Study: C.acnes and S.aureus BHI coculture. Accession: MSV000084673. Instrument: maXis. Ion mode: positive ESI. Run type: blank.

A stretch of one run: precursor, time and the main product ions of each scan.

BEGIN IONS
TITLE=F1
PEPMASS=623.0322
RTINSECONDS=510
269.9373 4
274.9323 3
287.9469 5
289.9423 7
290.9269 4
291.9392 3
311.9450 3
329.9574 4
331.9533 11
333.9508 4
351.9617 9
373.9643 5
391.9785 3
393.9705 23
395.9656 3
413.9768 14
415.9723 13
455.9884 22
457.9846 6
475.9931 22
477.9888 38
478.9869 3
540.0059 100
541.0079 12
558.0175 32
559.0181 4
623.0312 90
END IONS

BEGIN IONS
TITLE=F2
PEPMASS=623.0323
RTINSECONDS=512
245.9368 3
269.9370 3
289.9417 7
290.9283 4
291.9394 4
329.9550 4
331.9521 12
351.9597 8
352.9439 4
353.9571 4
373.9639 4
393.9712 22
395.9676 4
413.9769 16
415.9717 15
455.9872 17
457.9839 7
475.9938 21
477.9890 44
478.9894 6
540.0067 100
541.0071 12
558.0170 33
559.0179 5
623.0322 98
END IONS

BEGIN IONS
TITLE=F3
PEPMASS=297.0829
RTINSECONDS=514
95.0503 8
119.0823 4
130.0706 3
208.0358 3
213.1083 4
225.0418 30
226.0441 5
227.0257 5
247.0151 6
248.9855 3
252.1627 3
254.1403 4
265.0183 16
266.0239 6
266.0775 3
266.9990 42
267.9932 6
268.9943 7
271.9811 4
281.0525 21
282.0486 8
283.0301 100
284.0313 13
285.0288 9
286.0251 5
295.1691 4
END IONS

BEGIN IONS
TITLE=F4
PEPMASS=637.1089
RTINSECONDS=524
130.9971 6
142.9606 6
177.1311 6
223.0620 7
241.2235 7
301.0542 9
340.1322 6
347.9742 6
359.0570 8
360.0262 8
362.0237 8
436.2751 6
536.0020 6
635.3840 5
637.1124 100
END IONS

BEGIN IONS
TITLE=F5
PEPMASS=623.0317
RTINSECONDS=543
269.9370 5
287.9478 4
289.9432 7
290.9278 4
291.9388 3
311.9495 5
329.9597 4
331.9536 11
333.9496 4
351.9599 9
353.9560 4
373.9624 4
391.9751 3
393.9702 22
395.9666 4
413.9766 14
415.9727 13
455.9874 19
457.9819 6
475.9934 21
477.9893 37
478.9880 5
540.0061 100
541.0085 12
558.0172 32
623.0320 91
END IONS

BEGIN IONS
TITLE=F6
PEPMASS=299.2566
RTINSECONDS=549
95.0939 11
109.0980 8
118.0729 7
134.9928 7
135.0289 8
148.1250 7
151.1492 8
152.0308 9
195.9999 7
221.0336 12
225.0422 36
226.0459 14
227.0291 12
229.0106 12
247.0192 9
248.9875 14
265.0175 26
266.9973 80
267.9993 31
268.0450 8
268.9952 21
281.0509 36
282.0558 16
282.2741 8
283.0309 100
284.0321 42
285.0262 26
END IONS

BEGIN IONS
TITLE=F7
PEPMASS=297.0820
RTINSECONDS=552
112.0469 9
123.0796 14
151.1482 8
175.1480 7
195.1423 7
222.1664 18
225.0443 43
251.1511 7
254.1390 9
254.2880 11
257.2422 8
264.0570 8
265.0153 10
266.9983 80
267.9934 7
268.9857 9
281.0529 13
283.0269 100
284.0308 25
285.0273 15
END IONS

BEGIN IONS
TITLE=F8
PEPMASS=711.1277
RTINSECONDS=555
113.0021 6
167.0558 5
224.0711 6
225.0428 12
226.0480 6
227.0390 5
286.0036 7
304.0206 5
307.2572 6
308.9730 6
331.1491 5
346.9751 9
358.0703 7
359.0269 11
360.0337 10
361.0253 12
417.0500 5
418.0310 6
419.0229 5
431.0630 5
433.0641 5
708.4772 8
711.1255 100
END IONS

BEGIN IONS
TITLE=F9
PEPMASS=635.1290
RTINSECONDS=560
165.0954 4
176.9733 4
223.0664 6
225.0563 15
226.0403 7
227.0423 7
229.0419 5
233.1292 4
251.0242 6
286.0103 6
299.0618 18
300.0627 7
301.0616 23
302.0707 5
305.1712 5
305.2479 4
323.0331 4
355.0700 13
356.0707 8
357.0641 9
358.0695 8
361.0316 8
364.1397 5
375.0796 4
377.2451 4
394.2364 5
411.1418 5
486.2085 4
505.2078 4
635.1264 100
END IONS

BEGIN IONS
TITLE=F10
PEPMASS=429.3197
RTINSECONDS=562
109.0650 4
125.0701 3
137.0063 4
137.0694 4
152.0570 2
155.0181 6
159.9798 2
171.0116 9
177.0908 2
182.1318 4
190.0440 2
191.0376 2
193.1615 3
221.1660 4
237.0795 2
249.1562 3
267.1716 3
296.1317 3
385.1885 3
387.1944 6
388.1760 2
409.3169 2
429.3184 100
END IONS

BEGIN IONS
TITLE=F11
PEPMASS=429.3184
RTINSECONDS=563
107.0868 4
137.0116 4
137.0719 13
138.0608 3
142.1382 4
151.1507 3
152.0577 3
155.0174 17
164.1088 3
169.0376 4
171.0140 31
172.0125 3
173.0106 6
181.1139 3
249.1559 5
254.1174 4
301.1403 3
301.2889 3
303.9131 3
313.1349 4
320.3071 3
371.1394 3
381.1863 3
387.1952 15
427.2463 7
429.3177 100
END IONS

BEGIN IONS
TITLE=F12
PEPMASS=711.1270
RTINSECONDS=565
147.0804 4
160.0035 3
165.0966 3
203.1770 3
223.0622 10
224.0687 4
228.0353 5
251.1244 3
299.0669 4
301.0623 7
305.2545 3
344.9709 4
346.9668 6
355.0644 4
356.0674 3
357.0538 10
358.0500 5
359.0274 7
360.0276 12
361.0323 3
362.0269 3
415.0342 4
416.0378 3
417.0383 5
420.9885 3
446.1320 3
465.2607 3
503.2977 3
505.1420 3
693.1308 3
707.4938 6
708.4924 6
711.1254 100
END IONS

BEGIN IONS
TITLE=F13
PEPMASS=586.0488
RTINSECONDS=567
119.0816 7
189.0767 6
229.0619 5
239.1099 6
252.9301 7
254.9308 5
286.9311 6
288.0348 6
393.9781 7
413.9809 7
475.9873 19
545.2584 5
546.2631 6
558.0150 100
559.0211 16
586.0447 14
END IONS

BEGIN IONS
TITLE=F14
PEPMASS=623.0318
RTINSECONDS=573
269.9369 4
287.9476 4
289.9426 6
290.9265 4
331.9529 10
333.9509 4
351.9591 7
353.9553 5
393.9700 21
413.9763 15
415.9716 13
455.9879 17
457.9817 5
475.9933 23
477.9894 39
478.9886 4
540.0058 99
541.0093 13
558.0160 33
559.0193 4
623.0319 100
END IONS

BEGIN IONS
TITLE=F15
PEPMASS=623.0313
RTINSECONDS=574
269.9377 4
287.9472 5
289.9434 7
290.9272 4
291.9384 3
331.9532 12
351.9590 10
353.9540 4
373.9652 4
393.9710 23
395.9679 4
413.9764 13
415.9731 13
455.9871 20
457.9828 6
475.9936 23
477.9891 37
478.9886 4
540.0061 100
541.0072 11
558.0166 33
559.0178 4
623.0306 89
END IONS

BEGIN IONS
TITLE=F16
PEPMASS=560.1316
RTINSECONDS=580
167.0575 3
210.0302 3
223.0636 14
224.0659 12
225.0456 16
226.0460 11
227.0411 26
228.0349 4
269.0023 3
283.0487 3
284.0474 4
285.0106 7
286.0107 11
287.0069 9
288.0080 10
289.0054 2
299.0584 7
300.0623 12
301.0606 21
302.0625 15
303.0618 5
304.0191 4
304.0559 3
305.0169 5
306.0202 4
355.0699 5
356.0745 6
357.0640 18
358.0675 17
359.0635 10
360.0613 5
362.0232 3
374.0974 3
377.0787 2
517.2758 4
560.1321 100
END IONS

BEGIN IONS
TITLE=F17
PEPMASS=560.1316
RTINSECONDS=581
99.0778 4
117.0894 3
167.0560 3
223.0645 17
224.0639 15
225.0427 32
226.0408 11
227.0406 15
228.0445 6
229.0241 4
268.9954 5
283.0299 4
284.0480 4
285.0172 7
286.0144 6
287.0085 12
288.0052 6
289.0108 3
290.0160 3
291.0518 4
299.0598 10
300.0612 19
301.0578 36
302.0600 8
303.0562 8
305.0179 5
356.0679 6
357.0670 18
358.0651 13
359.0639 9
361.0314 5
374.1032 4
470.2247 3
472.3256 3
517.2746 8
560.1313 100
END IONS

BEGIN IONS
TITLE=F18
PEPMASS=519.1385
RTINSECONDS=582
99.0689 6
109.1056 7
132.9876 6
149.0449 23
167.0552 55
169.0560 10
182.1275 6
210.0751 6
225.0407 10
226.0379 7
267.0040 7
281.0534 18
282.1238 6
283.0276 13
295.0504 6
299.0611 100
300.0655 16
301.0515 12
313.0285 7
326.9617 8
341.0186 7
344.9732 22
346.9749 6
367.9884 6
474.2668 7
517.3691 9
END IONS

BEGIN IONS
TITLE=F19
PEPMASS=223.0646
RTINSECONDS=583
95.0256 52
132.9602 51
136.0796 50
152.1397 50
158.0703 53
160.0766 50
163.0887 94
164.9870 69
165.0190 89
179.1210 58
180.0951 49
193.1212 51
198.0684 54
207.0351 60
209.0099 80
210.0116 100
221.0631 48
END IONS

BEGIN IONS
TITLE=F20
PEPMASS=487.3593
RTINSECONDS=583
112.0564 3
123.1137 3
144.1258 4
164.1101 3
190.0767 3
211.0271 3
215.0265 3
217.0870 3
227.0262 6
227.1395 3
234.0399 3
235.0846 3
249.0040 3
444.2019 3
444.3427 15
487.3602 100
END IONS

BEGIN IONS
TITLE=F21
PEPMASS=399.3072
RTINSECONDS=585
108.0864 3
115.9546 3
131.9661 3
193.0484 3
213.0557 3
222.0809 3
223.0934 3
261.1561 3
291.1681 11
336.2320 3
382.2096 3
397.2887 3
399.3086 100
END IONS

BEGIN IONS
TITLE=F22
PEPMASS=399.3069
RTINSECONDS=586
95.0864 3
132.0997 5
147.0502 3
185.1280 3
208.0645 4
225.0549 3
277.1792 3
291.1700 5
299.1837 3
309.0098 3
318.2245 3
336.2319 8
339.1751 3
399.3070 100
END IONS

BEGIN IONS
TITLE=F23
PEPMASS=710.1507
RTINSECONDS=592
220.9555 8
223.0678 7
224.0657 10
267.0483 7
299.0570 10
301.0608 11
303.0669 10
311.2455 7
325.1627 9
350.2106 7
355.0710 12
356.0682 25
357.0665 16
358.0666 13
361.0293 14
374.7253 7
431.0866 19
477.1758 7
496.2915 8
591.2311 9
646.3422 7
708.1866 8
710.1469 100
END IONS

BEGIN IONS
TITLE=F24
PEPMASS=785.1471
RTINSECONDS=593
167.0574 7
225.0427 7
248.9972 6
285.0107 6
286.9621 5
299.0636 7
300.0633 5
302.0533 7
344.9701 6
355.0597 14
357.0616 7
358.0520 9
359.0286 20
360.0272 11
361.0087 8
361.0454 8
363.0162 6
417.0387 7
433.0548 13
437.1997 6
475.2144 5
503.3666 9
579.2152 6
785.1458 100
END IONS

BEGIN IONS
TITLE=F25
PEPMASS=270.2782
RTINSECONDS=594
98.0584 11
98.0841 9
123.1030 6
125.0526 9
126.0945 7
133.0617 6
140.1042 11
141.1074 15
158.1545 14
167.1192 9
168.1019 42
169.0829 11
172.1057 6
186.0659 7
189.0906 7
189.1119 10
197.1337 6
206.0734 5
207.1483 21
208.1546 9
225.1574 100
226.1445 25
226.2469 8
230.1384 12
241.1229 6
254.2429 5
270.2780 22
END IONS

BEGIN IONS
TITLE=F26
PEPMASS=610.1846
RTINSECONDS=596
149.0450 8
167.0547 35
168.0578 5
221.0837 18
225.0428 9
239.0954 73
240.0931 8
241.0938 13
242.0916 4
267.0027 10
268.0036 4
281.0498 12
283.0277 6
285.0092 47
286.0122 13
286.9971 4
299.0591 69
300.0599 19
303.0190 17
304.0151 5
305.0164 4
324.2954 4
344.9849 10
345.9743 4
355.0708 100
356.0685 39
357.0681 24
359.0320 5
373.0773 10
400.9840 4
401.9972 6
415.0357 11
416.0429 11
418.9953 26
419.9926 11
420.9921 9
END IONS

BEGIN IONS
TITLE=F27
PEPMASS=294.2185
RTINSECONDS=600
95.0888 5
97.0659 5
107.0657 6
119.0845 4
125.0699 16
134.0983 8
135.1043 4
137.0724 12
152.1410 5
160.1076 4
162.0904 12
164.1069 4
165.1058 6
182.0955 4
191.0863 4
193.1300 18
195.1015 4
197.1132 4
217.0098 4
221.1280 10
221.1631 39
222.1758 5
237.1187 4
247.1462 19
248.1475 5
248.2045 4
249.1593 100
250.1698 10
251.1656 5
252.1233 7
254.1392 5
267.0046 4
283.0210 4
294.2195 26
END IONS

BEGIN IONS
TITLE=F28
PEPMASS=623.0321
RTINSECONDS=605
287.9461 4
289.9430 7
290.9280 4
329.9597 4
331.9550 10
333.9508 4
351.9596 9
353.9547 4
373.9633 4
393.9705 21
413.9765 14
415.9722 13
455.9864 20
457.9821 7
475.9942 24
477.9888 36
478.9866 4
540.0062 100
541.0071 10
558.0159 34
559.0220 4
623.0317 99
END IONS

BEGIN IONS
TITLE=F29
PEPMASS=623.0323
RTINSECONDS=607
269.9356 4
289.9428 5
329.9566 4
331.9538 9
351.9602 7
373.9652 4
393.9707 18
413.9769 15
415.9709 14
455.9866 18
457.9834 5
475.9926 19
477.9890 37
478.9851 5
540.0058 98
541.0093 12
558.0167 35
559.0196 4
623.0318 100
END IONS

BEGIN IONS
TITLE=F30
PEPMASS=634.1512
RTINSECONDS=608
167.0540 6
169.0481 5
223.0630 27
224.0632 17
225.0617 33
226.0573 11
227.0386 17
283.0497 5
285.0086 11
286.0093 14
287.0067 26
288.0106 8
289.0048 6
299.0653 18
300.0632 20
301.0595 41
302.0564 13
303.0198 5
303.0576 6
304.0167 6
305.0202 10
355.0681 13
356.0720 20
357.0678 51
358.0707 30
359.0659 22
360.0316 13
360.0617 6
361.0247 13
362.0235 14
372.1027 5
373.0903 6
374.0934 5
376.0816 5
431.0883 5
634.1508 100
END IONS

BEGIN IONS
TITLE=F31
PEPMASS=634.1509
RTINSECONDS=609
167.0539 5
223.0629 15
224.0625 8
225.0595 25
226.0423 11
227.0409 13
268.9930 6
283.0479 4
285.0122 10
286.0061 7
287.0089 23
288.0047 11
299.0570 14
300.0616 18
301.0579 36
302.0562 19
303.0605 7
304.0210 4
305.0135 6
355.0744 11
356.0714 21
357.0656 53
358.0691 36
359.0286 7
359.0659 25
360.0274 11
361.0259 18
362.0275 15
363.0286 6
372.0996 6
373.0937 9
374.0925 10
375.0818 8
376.0714 5
431.1077 4
634.1494 100
END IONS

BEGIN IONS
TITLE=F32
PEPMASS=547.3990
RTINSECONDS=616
113.1406 4
119.0807 3
132.1007 4
165.0957 4
169.0896 4
174.9693 5
193.0141 92
194.0149 4
197.1227 5
203.1099 4
211.0222 13
219.1002 4
230.1130 4
305.1379 100
306.1408 22
323.1438 8
494.0012 6
501.2382 5
511.4201 4
545.3980 11
547.3986 5
END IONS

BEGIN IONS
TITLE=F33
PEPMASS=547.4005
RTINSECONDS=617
105.0326 5
130.0855 6
132.1083 6
136.0581 6
193.0135 100
194.0153 7
195.0161 7
211.0234 11
213.0779 5
234.0344 5
305.1375 90
305.1799 6
306.1400 24
313.2760 5
323.1458 19
345.1694 5
493.9971 15
501.2498 6
545.4036 7
END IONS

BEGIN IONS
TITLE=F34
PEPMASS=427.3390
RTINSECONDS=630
113.0596 4
127.1129 6
137.0938 5
143.0789 4
155.0209 6
184.1097 4
227.0941 4
298.1664 5
311.9221 4
319.2359 4
427.3394 100
END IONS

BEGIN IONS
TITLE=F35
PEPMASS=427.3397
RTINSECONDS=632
120.0843 8
152.0410 5
156.0490 5
165.0921 6
171.0143 15
265.1629 5
332.0964 6
333.0924 5
346.0801 5
365.2077 5
409.1009 9
427.3382 100
END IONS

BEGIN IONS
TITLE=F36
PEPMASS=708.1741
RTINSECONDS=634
167.0545 10
169.0527 7
223.0632 29
224.0644 15
225.0595 27
226.0506 7
227.0402 6
285.0099 13
286.0115 14
287.0055 18
297.0804 6
299.0628 29
300.0621 23
301.0596 35
302.0615 15
303.0582 7
305.0181 8
343.0135 7
355.0702 27
356.0690 40
357.0676 62
358.0677 37
359.0312 19
359.0635 16
360.0273 20
361.0252 34
362.0268 26
363.0242 9
372.1013 9
373.0976 13
374.0927 9
430.0869 7
431.0859 11
432.0851 14
433.0842 7
708.1666 100
END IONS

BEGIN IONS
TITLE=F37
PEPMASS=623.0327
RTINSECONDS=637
125.9905 4
269.9371 4
287.9466 5
289.9432 7
291.9398 5
329.9590 4
331.9527 13
351.9618 8
353.9559 5
373.9615 5
393.9702 21
395.9681 5
413.9760 15
415.9708 15
455.9862 20
457.9835 6
475.9937 24
477.9888 39
478.9912 5
540.0059 99
541.0076 11
558.0168 33
559.0197 4
623.0316 100
END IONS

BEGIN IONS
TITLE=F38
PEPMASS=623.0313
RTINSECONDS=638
269.9370 5
287.9486 4
289.9423 7
291.9403 5
331.9543 11
333.9511 5
351.9595 8
352.9439 4
353.9578 5
373.9647 5
393.9706 24
395.9659 4
413.9763 16
415.9725 13
455.9873 20
457.9842 6
475.9943 24
477.9895 42
478.9857 4
494.0065 4
540.0065 100
541.0105 12
558.0156 37
559.0223 4
623.0320 99
END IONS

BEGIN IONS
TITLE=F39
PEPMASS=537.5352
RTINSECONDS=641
281.2933 11
282.2796 100
283.2818 21
284.2834 3
299.3032 11
300.3123 3
537.5433 2
END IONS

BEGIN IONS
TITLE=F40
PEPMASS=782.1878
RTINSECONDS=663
149.0456 6
167.0551 15
223.0623 21
224.0664 7
225.0596 20
226.0482 7
227.0376 7
285.0093 17
286.0072 8
287.0087 17
288.0049 6
298.0829 6
299.0623 28
300.0629 25
301.0609 24
302.0604 13
303.0192 6
343.0155 6
355.0698 35
356.0706 40
357.0681 54
358.0690 24
359.0287 25
360.0305 15
361.0284 24
362.0262 12
363.0229 8
371.1003 10
372.1022 9
373.0977 23
374.0890 9
375.0750 8
429.0900 6
430.0934 7
431.0854 10
782.1880 100
END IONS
